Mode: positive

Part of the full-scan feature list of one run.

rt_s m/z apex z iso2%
2 140.999 1.1e4 - -
4 236.999 6.0e3 - -
4 220.169 6.0e3 1 -
5 257.975 7.4e3 - -
7 255.010 4.9e3 - -
8 274.965 4.1e3 - -
8 126.989 4.7e3 - -
9 279.096 8.1e3 1 -
9 218.974 5.5e3 - -
12 146.975 4.3e3 - -
12 241.979 4.0e3 - -
13 279.092 9.0e3 - -
15 220.169 5.2e3 - -
15 220.023 8.0e3 - -
15 216.086 3.9e3 - -
16 305.151 1.6e4 - -
16 322.140 5.2e3 - -
16 299.115 4.9e3 - -
16 185.023 6.9e3 - -
16 301.115 6.4e3 - -
16 303.109 4.6e3 - -
17 236.995 4.7e3 - -
17 271.916 4.1e3 - -
17 208.085 4.7e3 - -
18 259.143 9.5e3 - -
18 307.147 8.8e3 - -
18 293.119 8.0e3 - -
18 177.571 4.2e3 - -
18 275.987 3.9e3 - -
18 255.942 1.6e4 - -
18 262.010 9.1e3 - -
18 145.007 9.0e3 - -
18 225.988 2.1e4 - -
18 169.045 2.0e4 - -
18 239.966 1.9e4 - -
18 198.940 1.7e4 1 -
18 146.028 1.6e4 - -
18 126.996 1.0e4 - -
18 168.024 9.8e3 - -
18 323.094 9.4e3 - -
18 168.564 9.3e3 - -
18 274.968 8.8e3 - -
18 216.950 6.7e3 - -
18 159.561 6.6e3 - -
18 73.531 6.3e3 - -
18 282.068 5.2e3 - -
19 171.148 1.7e4 1 -
19 341.101 6.4e3 - -
19 83.013 4.3e3 - -
19 317.051 5.3e3 - -
19 185.115 4.9e3 - -
19 298.187 4.8e3 - -
19 236.070 2.6e4 - -
19 505.099 2.5e4 - -
19 169.093 1.9e4 - -
19 188.176 1.5e4 - -
19 321.033 1.4e4 - -
19 624.933 5.9e3 - -
20 291.014 2.6e4 - -
20 174.938 1.9e4 - -
20 361.001 1.7e4 - -
20 327.053 1.6e4 - -
20 189.159 1.5e4 - -
20 200.040 1.5e4 - -
20 436.946 1.3e4 - -
20 646.931 1.2e4 - -
20 456.847 1.2e4 - -
20 209.048 1.1e4 - -
20 546.994 1.1e4 - -
20 472.823 1.0e4 - -
20 662.905 9.6e3 - -
20 178.058 8.3e3 - -
20 630.956 7.5e3 - -
20 540.812 7.1e3 - -
20 338.846 5.8e3 - -
20 193.036 5.8e3 - -
20 317.182 5.7e3 - -
20 508.865 4.3e3 - -
20 692.760 3.9e3 - -
20 578.779 2.6e4 - -
20 219.083 2.6e4 - -
20 124.922 2.3e4 - -
20 526.929 2.1e4 - -
20 428.824 2.0e4 - -
20 614.816 2.0e4 - -
20 512.785 2.0e4 - -
20 387.008 1.9e4 - -
20 292.846 1.9e4 - -
20 714.754 1.8e4 - -
20 260.899 1.8e4 - -
20 698.778 1.7e4 - -
20 526.763 1.6e4 - -
20 367.964 1.5e4 - -
20 530.854 1.4e4 - -
20 306.986 1.4e4 - -
20 730.727 1.4e4 - -
20 376.974 1.3e4 - -
20 378.903 1.2e4 - -
20 446.892 1.1e4 - -
20 596.912 1.0e4 - -
